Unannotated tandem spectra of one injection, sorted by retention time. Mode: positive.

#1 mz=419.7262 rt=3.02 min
mass	RA [%]
230.113	100
183.145	35
213.083	32
337.233	25
365.223	23
240.189	18
244.122	16
231.112	15
230.069	14
235.080	14
184.158	14
268.166	13
351.120	13
217.146	13
280.126	13
417.256	13
419.728	13
185.098	12
241.012	12
270.189	11
400.207	11
269.159	10
186.122	9
217.123	9
223.121	9
247.114	9
245.127	9
364.228	8

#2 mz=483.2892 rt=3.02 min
mass	RA [%]
215.140	100
195.113	15
308.203	13
481.139	13
169.132	11
211.148	11
183.145	10
216.137	10
237.125	9
181.104	9
167.120	9
211.114	9
309.182	8
410.248	8
293.180	8
331.164	7
228.036	7
395.254	7
423.283	7
481.260	7
424.848	6
113.057	6
171.109	6
228.119	6
270.056	6
367.221	6
202.113	6
429.145	6

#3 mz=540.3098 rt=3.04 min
mass	RA [%]
215.139	100
200.140	47
228.135	37
316.188	18
216.141	13
308.196	12
183.148	9
211.148	6
201.139	5
537.318	5
409.246	5
325.184	4
391.237	4
410.249	4
195.114	4
426.275	4
535.320	4
155.120	4
217.145	3
308.166	3
185.091	3
285.188	3
229.142	3
183.114	3
493.286	3
309.204	2
317.193	2
365.223	2

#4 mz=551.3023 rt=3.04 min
mass	RA [%]
326.210	100
200.138	67
228.135	54
229.154	33
250.114	16
551.295	16
215.139	13
201.148	13
340.154	12
263.136	10
437.741	9
438.248	9
535.264	8
409.124	7
469.250	7
141.092	7
438.205	7
404.197	7
230.105	7
207.109	7
537.240	7
323.134	6
372.195	6
121.874	6
491.260	6
257.153	6
479.222	6
190.105	6

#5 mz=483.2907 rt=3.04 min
mass	RA [%]
215.138	100
211.148	23
316.184	14
409.252	10
104.054	9
244.171	8
183.157	8
308.145	8
216.132	7
228.135	7
195.057	7
210.169	7
365.233	6
317.165	6
296.119	6
305.115	6
400.201	6
213.126	6
241.181	6
345.214	6
312.180	6
308.196	5
280.206	5
171.107	5
366.188	5
226.078	5
421.265	5
167.120	5

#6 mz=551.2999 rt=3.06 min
mass	RA [%]
326.212	100
215.138	67
228.135	61
200.137	58
229.137	22
389.705	18
535.281	15
390.211	15
183.111	15
389.220	14
250.113	14
239.120	13
304.178	13
316.185	12
439.256	12
317.187	12
524.275	11
245.131	11
216.145	11
411.177	11
544.276	11
492.271	11
193.139	10
363.168	10
375.163	10
531.272	10
183.160	10
224.098	10

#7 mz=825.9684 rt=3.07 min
mass	RA [%]
825.977	100
335.915	27
581.936	20
337.909	17
583.931	17
245.895	17
175.990	16
695.938	15
378.886	13
254.924	12
271.918	12
582.924	12
265.133	11
359.894	11
410.194	11
449.930	11
823.424	11
229.157	11
369.129	11
580.310	11
677.964	11
754.891	11
263.895	11
264.106	10
693.939	10
694.968	10
261.914	10
609.135	10

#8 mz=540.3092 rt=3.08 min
mass	RA [%]
215.139	100
200.140	38
228.135	35
308.197	11
316.188	10
216.142	9
211.146	9
195.110	8
230.113	6
229.126	5
325.189	5
538.325	4
171.114	4
183.110	3
199.107	3
312.189	3
453.942	3
395.978	3
444.232	3
141.105	3
184.148	3
537.305	3
410.267	3
318.072	3
187.148	3
230.143	3
428.253	2
523.291	2

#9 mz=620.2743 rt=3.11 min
mass	RA [%]
360.190	100
245.127	81
620.283	79
244.132	74
341.182	73
235.115	56
540.012	51
217.137	48
278.158	38
505.212	35
351.970	34
263.140	33
487.199	32
361.200	29
248.977	28
290.928	28
233.095	27
331.953	24
475.996	24
309.953	24
477.991	22
602.263	22
429.715	20
332.924	19
317.991	18
324.151	18
183.133	17
183.939	17

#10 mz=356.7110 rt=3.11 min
mass	RA [%]
229.157	100
183.152	32
240.149	23
140.082	20
230.152	18
116.072	17
224.121	16
169.127	15
257.122	14
274.160	14
224.164	13
323.168	13
209.156	12
195.109	12
216.118	11
218.149	10
223.125	10
101.970	9
181.096	9
165.103	9
115.035	9
340.225	9
234.115	7
94.954	4
301.109	4

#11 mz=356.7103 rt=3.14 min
mass	RA [%]
229.156	100
250.031	30
241.148	22
227.186	19
183.144	19
225.129	18
232.003	18
102.047	17
242.163	17
199.163	16
211.151	16
301.181	16
240.144	16
216.127	15
325.168	13
212.134	13
217.119	12
230.057	12
213.151	11
337.197	9
204.219	6

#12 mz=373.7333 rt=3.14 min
mass	RA [%]
251.149	100
86.092	56
263.147	41
212.144	33
229.149	32
287.190	31
99.047	29
116.074	28
259.108	28
110.079	25
218.082	25
251.110	25
178.138	24
221.138	24
267.034	24
213.155	23
117.069	23
169.131	22
294.179	22
245.131	22
224.174	20
285.165	18
280.152	18
348.190	17
308.166	16
325.147	15
372.137	14
223.160	12

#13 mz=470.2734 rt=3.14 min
mass	RA [%]
229.155	100
217.127	17
230.126	6
468.758	6
446.165	5
243.139	5
245.135	5
143.122	4
226.757	4
120.085	4
257.037	4
173.083	4
174.126	4
263.055	4
393.213	4
438.195	3
368.211	3
411.085	3
376.171	3
343.199	3
263.131	3
231.109	3
169.089	3
204.071	3
328.217	3
445.232	3
383.237	3
340.177	3

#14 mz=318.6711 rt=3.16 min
mass	RA [%]
116.071	100
233.127	32
233.159	19
261.158	15
281.121	14
119.046	11
136.058	11
120.080	9
185.033	8
234.142	8
174.132	7
262.126	7
300.138	7
267.883	6
211.137	6
259.122	6
275.087	5
233.223	5
261.124	5
264.054	3
117.069	3

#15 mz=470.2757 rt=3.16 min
mass	RA [%]
229.156	100
217.129	15
451.276	10
410.251	10
433.249	9
230.141	9
196.122	9
296.172	9
311.231	9
253.162	8
245.121	8
326.200	8
147.076	7
227.097	6
279.144	6
302.153	6
304.120	6
110.056	6
423.225	5
262.096	5
410.319	5
106.050	5
382.261	5
231.164	4
437.208	4
439.274	4
430.227	4
252.100	4

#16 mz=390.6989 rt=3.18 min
mass	RA [%]
171.111	100
143.120	49
285.120	30
193.098	29
227.174	26
356.163	21
268.175	17
263.128	16
213.139	16
298.164	16
267.104	15
344.200	15
345.188	15
149.024	15
342.154	15
199.106	14
246.121	14
203.121	13
244.131	13
228.112	12
356.844	12
366.092	12
390.695	12
110.072	11
261.158	11
116.052	11
171.079	11
320.139	11

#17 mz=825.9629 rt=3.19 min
mass	RA [%]
825.969	100
229.153	14
245.899	14
278.144	12
170.135	12
821.985	11
258.944	11
333.929	11
562.000	10
339.885	10
254.926	10
326.211	9
693.965	9
615.250	9
822.426	9
515.256	7
581.352	7
229.919	7
470.917	7
741.918	7
539.910	6
300.162	6
358.872	6
581.939	6
677.931	6
824.356	6
226.114	6
337.650	6

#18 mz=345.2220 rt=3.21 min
mass	RA [%]
229.153	100
116.069	79
251.150	68
110.071	37
223.153	34
230.166	22
234.126	20
252.154	18
330.190	12
178.135	12
117.075	10
206.126	9
229.123	9
183.148	9
291.215	8
179.142	7
261.136	7
230.144	7
175.119	7
281.091	7
233.145	7
253.156	6
166.066	6
242.153	6
251.081	6
308.103	6
120.069	6
330.236	6

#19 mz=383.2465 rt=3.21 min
mass	RA [%]
244.126	100
213.161	56
147.075	34
308.237	32
118.088	29
226.124	27
326.246	26
227.109	25
183.154	24
229.107	23
128.127	22
277.028	22
229.137	21
245.131	21
211.142	20
345.182	20
310.217	19
281.177	18
185.145	17
282.217	15
200.143	15
333.241	14
303.153	10
381.252	6

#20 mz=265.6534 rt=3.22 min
mass	RA [%]
155.081	100
256.144	74
86.098	42
132.106	42
127.088	40
183.143	29
160.105	27
120.079	24
132.069	24
87.100	23
121.089	23
201.142	20
248.142	19
257.151	19
229.152	18
219.037	17
113.060	16
217.131	15
259.117	15
183.122	14
148.926	8
184.144	5

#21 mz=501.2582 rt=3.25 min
mass	RA [%]
230.115	100
201.124	18
231.119	16
340.157	14
326.209	13
226.116	13
215.136	12
173.128	12
337.218	11
233.134	11
174.136	9
213.087	9
216.148	8
408.200	8
229.154	7
484.296	7
116.075	7
212.101	7
183.154	6
261.127	6
399.208	6
133.057	6
400.713	6
231.074	5
409.247	5
117.078	5
425.253	5
221.104	4

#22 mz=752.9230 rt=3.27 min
mass	RA [%]
653.359	100
215.141	62
340.163	47
654.365	43
226.119	26
216.142	19
453.240	19
545.297	12
638.349	11
636.336	10
655.370	9
635.357	9
425.262	8
540.276	8
454.254	7
211.150	7
173.130	7
409.244	6
537.309	6
294.172	6
639.361	6
495.262	6
308.195	6
637.342	6
625.370	6
541.295	5
426.269	5
391.228	5

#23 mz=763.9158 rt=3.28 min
mass	RA [%]
215.136	100
340.162	53
653.362	45
173.130	34
453.242	34
588.313	30
647.345	26
400.224	25
312.180	25
437.225	25
212.103	22
216.146	22
404.226	22
341.175	22
296.163	21
226.116	21
316.189	20
183.149	20
367.198	20
373.208	19
210.096	19
237.116	19
470.235	19
716.317	19
517.246	18
229.098	18
447.245	18
237.094	18

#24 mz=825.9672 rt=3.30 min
mass	RA [%]
825.973	100
587.737	9
348.017	8
247.891	8
271.928	8
760.445	8
581.935	8
704.315	7
583.914	7
451.177	7
272.151	7
813.407	7
212.141	7
254.922	7
263.903	7
205.105	7
263.149	7
278.148	7
622.022	7
441.241	6
676.988	6
791.250	6
380.280	6
694.019	6
408.190	6
250.909	5
337.900	5
427.920	5

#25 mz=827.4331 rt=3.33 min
mass	RA [%]
230.110	100
693.961	79
341.186	53
579.937	52
673.318	49
274.107	48
358.898	48
628.275	46
455.275	44
594.320	44
619.277	42
635.043	41
333.165	41
484.160	39
470.880	39
551.245	39
360.193	38
621.292	37
428.209	36
583.950	36
585.933	36
252.128	35
527.212	34
272.937	34
295.141	34
825.842	34
312.164	33
453.963	33

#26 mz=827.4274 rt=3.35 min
mass	RA [%]
230.113	100
825.899	79
581.939	60
167.086	59
472.212	56
441.266	50
184.146	46
431.927	44
391.895	40
711.941	40
594.319	37
694.976	36
263.901	36
289.132	36
397.189	36
469.922	35
695.943	35
297.101	33
341.182	33
307.180	32
241.163	32
237.945	31
461.220	31
229.160	30
415.239	30
433.905	30
197.089	30
501.286	30

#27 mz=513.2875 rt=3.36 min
mass	RA [%]
245.114	100
199.145	30
171.147	20
246.118	18
472.287	9
217.134	8
455.265	7
200.148	6
456.267	6
342.176	6
427.270	5
355.170	5
343.184	4
414.221	4
296.200	3
209.090	3
172.150	3
120.078	3
373.176	3
167.115	3
208.117	3
428.268	2
458.284	2
356.140	2
279.162	2
414.728	2
148.056	2
415.223	2

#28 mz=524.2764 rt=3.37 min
mass	RA [%]
229.156	100
199.144	18
245.115	18
171.149	16
183.147	15
311.209	14
86.096	14
217.132	13
198.055	12
253.136	12
294.180	10
368.225	9
410.270	9
378.126	9
181.113	9
353.227	9
441.769	8
506.321	8
425.687	8
171.109	8
376.215	8
187.111	8
261.205	7
410.256	7
481.231	7
331.190	7
427.272	7
455.280	7

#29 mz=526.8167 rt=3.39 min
mass	RA [%]
229.156	100
230.158	30
171.116	23
284.205	15
200.147	14
171.151	12
116.071	12
302.147	12
371.200	11
169.111	11
397.274	10
411.268	10
229.118	10
183.150	9
442.758	9
223.151	9
337.169	9
413.238	9
169.131	9
524.333	9
525.241	8
523.341	8
199.143	8
428.265	8
230.130	8
284.142	8
167.091	7
352.175	7

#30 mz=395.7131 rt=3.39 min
mass	RA [%]
229.162	100
217.134	71
245.129	56
261.123	51
205.146	31
257.122	29
233.123	29
252.135	28
230.161	27
352.187	25
229.128	23
363.180	22
183.149	22
350.215	21
387.220	21
287.180	21
218.136	20
319.141	19
302.108	19
351.139	19
118.087	18
225.072	17
239.112	17
136.078	17
249.108	17
257.148	16
290.148	16
342.187	15

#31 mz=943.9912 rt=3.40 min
mass	RA [%]
943.988	100
685.374	20
440.241	17
263.137	13
524.232	12
441.205	12
212.149	11
709.654	10
421.328	10
324.213	9
417.119	9
852.841	9
436.172	9
217.120	9
588.316	9
217.141	8
400.208	8
183.074	8
230.167	8
228.135	8
441.239	8
587.350	8
528.289	8
444.269	7
343.203	7
685.307	7
938.732	7
558.633	7

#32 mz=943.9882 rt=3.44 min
mass	RA [%]
943.982	100
440.258	18
925.230	15
245.129	15
685.346	14
384.227	14
877.432	13
698.422	12
716.511	12
816.728	12
771.391	11
181.051	11
277.137	11
474.205	10
592.881	10
684.413	10
581.268	10
321.230	9
312.167	9
674.361	9
462.242	9
675.379	8
673.333	8
917.866	8
920.279	8
520.256	8
575.251	8
418.985	8

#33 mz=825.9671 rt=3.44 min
mass	RA [%]
825.967	100
693.952	23
581.931	19
245.893	16
695.959	14
579.941	12
822.005	12
256.974	10
201.121	10
306.900	10
551.100	10
693.819	9
175.988	9
296.181	9
296.202	9
449.910	9
266.889	9
365.231	9
262.887	8
375.155	8
536.604	8
581.168	8
218.974	7
333.919	7
823.018	7
363.178	7
583.922	7
352.981	7

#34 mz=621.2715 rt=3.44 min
mass	RA [%]
540.017	100
621.268	98
476.000	51
287.948	46
541.019	41
215.142	35
413.970	34
329.965	34
455.975	29
457.992	28
236.105	25
375.969	25
227.991	22
493.295	20
235.147	19
249.931	19
378.159	19
228.904	19
415.962	18
342.128	18
229.161	17
395.975	17
456.984	17
186.960	17
327.974	17
374.936	16
225.944	16
253.090	16

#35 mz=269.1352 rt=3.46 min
mass	RA [%]
269.139	100
251.181	18
81.074	17
256.104	13
211.152	11
229.008	7

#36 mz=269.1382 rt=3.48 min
mass	RA [%]
269.139	100
211.062	11
219.067	9
267.217	5

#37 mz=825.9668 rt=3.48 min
mass	RA [%]
825.956	100
469.917	31
581.918	13
468.119	12
245.890	12
327.172	10
726.420	10
325.896	10
80.946	10
217.134	9
784.887	9
244.123	9
488.831	9
450.925	9
292.108	9
351.137	9
673.968	9
684.339	8
264.092	8
266.999	8
348.983	8
690.956	8
354.683	8
274.100	7
823.354	7
448.148	7
173.127	6
447.900	6

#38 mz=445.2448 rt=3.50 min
mass	RA [%]
229.156	100
263.137	80
235.144	66
383.229	57
217.136	54
399.206	35
245.133	30
286.176	26
136.074	21
230.156	20
264.138	19
360.180	15
231.161	13
236.139	13
384.231	12
400.193	12
218.137	11
268.168	9
385.238	7
246.132	7
253.145	7
266.153	7
237.154	6
351.202	6
110.077	6
183.154	6
408.195	6
252.139	6

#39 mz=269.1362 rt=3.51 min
mass	RA [%]
269.136	100
242.253	13
117.090	12
197.113	7
227.065	5
116.955	3

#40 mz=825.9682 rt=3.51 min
mass	RA [%]
825.968	100
581.931	12
693.960	11
245.899	8
409.236	7
521.845	7
524.269	7
101.078	7
342.087	7
186.082	6
246.121	6
252.925	6
270.935	6
234.918	6
677.953	6
265.916	6
734.304	6
299.186	6
545.258	5
272.946	5
274.099	5
284.899	5
307.107	5
388.977	5
459.966	5
349.207	5
444.043	5
733.093	5

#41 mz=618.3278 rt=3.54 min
mass	RA [%]
213.162	100
230.116	87
229.149	66
185.163	42
512.253	35
376.215	33
244.130	28
380.161	28
594.344	28
616.318	28
477.980	27
289.943	27
303.962	25
603.323	25
205.099	25
365.202	24
229.915	24
247.939	24
336.164	24
291.130	24
337.242	24
599.276	23
186.101	22
473.272	22
173.135	22
396.691	22
217.136	21
430.726	21

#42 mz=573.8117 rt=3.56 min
mass	RA [%]
171.148	100
199.144	72
344.183	65
474.747	44
227.104	30
455.261	25
475.238	23
245.126	22
118.085	19
199.110	19
475.751	16
200.140	14
342.178	12
366.173	12
472.290	12
296.198	11
195.112	11
508.263	11
480.264	10
464.776	10
198.052	9
449.251	8
120.081	8
114.099	8
427.271	8
345.187	8
458.275	8
248.096	7

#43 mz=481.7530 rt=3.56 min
mass	RA [%]
223.107	100
120.079	64
227.105	37
245.128	32
171.114	19
229.158	16
199.115	15
387.244	13
326.166	13
217.120	12
327.177	11
228.102	10
471.225	10
177.060	9
224.096	8
370.689	8
212.103	8
252.062	8
258.995	8
227.074	7
322.175	7
472.229	7
268.194	7
136.079	7
326.220	7
382.164	6
374.147	6
224.116	6

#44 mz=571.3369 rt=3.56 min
mass	RA [%]
344.180	100
199.144	57
474.744	29
480.260	27
245.129	25
228.102	20
475.250	20
227.103	17
171.149	17
342.179	17
345.180	15
229.153	14
118.086	14
247.127	12
426.213	11
172.153	10
379.197	10
455.259	10
246.129	9
555.331	9
337.198	8
395.164	8
195.118	8
486.282	8
247.104	8
98.060	7
236.149	7
454.230	7

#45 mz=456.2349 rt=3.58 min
mass	RA [%]
235.143	100
263.143	76
439.197	21
292.122	19
393.223	18
244.133	17
236.142	14
290.112	12
273.969	11
136.079	10
260.020	10
286.176	10
309.157	9
245.128	9
269.155	8
346.133	8
362.162	7
339.221	7
440.164	5
294.145	5
249.093	5
183.149	3
119.048	3
264.030	3

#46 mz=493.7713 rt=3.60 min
mass	RA [%]
116.070	100
235.144	39
263.142	23
117.075	22
183.149	17
337.224	16
240.174	15
245.122	14
252.134	12
400.207	12
261.100	10
235.093	10
180.094	10
165.051	10
120.087	9
372.202	9
126.059	9
136.064	9
155.084	9
390.153	9
253.136	8
261.163	8
362.206	8
169.136	8
480.295	8
217.132	7
365.204	7
380.253	7

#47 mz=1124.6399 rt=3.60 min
mass	RA [%]
1124.636	100
583.328	31
926.509	30
927.500	30
455.268	24
342.181	20
781.449	16
928.485	15
584.313	13
208.118	13
1122.546	12
472.298	12
537.064	12
199.134	11
358.206	11
781.395	11
245.131	11
397.129	11
531.718	10
782.383	10
782.453	10
343.127	10
339.135	10
343.157	9
428.258	9
212.104	9
456.270	9
306.158	9

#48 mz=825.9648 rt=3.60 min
mass	RA [%]
825.976	100
693.943	17
288.153	15
581.922	15
431.183	14
230.887	12
247.890	11
245.900	11
225.082	10
244.108	10
427.902	10
693.896	10
654.959	10
383.263	10
543.953	10
116.070	10
359.968	10
248.915	9
263.899	9
584.372	9
806.953	9
469.930	9
342.189	9
502.279	9
245.883	9
413.201	9
470.917	9
695.960	8

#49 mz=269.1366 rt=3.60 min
mass	RA [%]
269.138	100
139.106	19
234.224	8

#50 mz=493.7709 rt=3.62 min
mass	RA [%]
116.071	100
235.143	24
263.142	18
337.227	15
399.226	13
117.072	12
229.151	11
264.146	10
365.209	10
217.130	9
183.145	9
480.287	8
240.171	7
245.109	7
252.140	7
196.085	7
269.157	7
236.152	7
271.058	7
366.219	7
118.076	6
362.200	6
302.148	5
334.893	5
209.112	5
136.076	5
241.175	5
119.924	5

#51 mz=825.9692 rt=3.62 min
mass	RA [%]
825.969	100
506.282	12
247.896	11
583.949	11
274.926	8
596.977	8
337.214	8
451.215	8
365.221	7
339.892	7
197.082	7
337.888	7
340.165	7
581.959	7
383.104	7
596.334	7
612.389	6
298.185	6
182.930	6
413.256	6
360.875	6
250.906	5
359.881	5
447.908	5
472.921	5
172.995	5
263.900	5
485.218	5

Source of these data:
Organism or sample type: Staphylococcus aureus
Acquired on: maXis
Clinical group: atopic dermatitis
Extract: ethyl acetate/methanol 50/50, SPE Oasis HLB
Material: bacterial isolate extract
Title: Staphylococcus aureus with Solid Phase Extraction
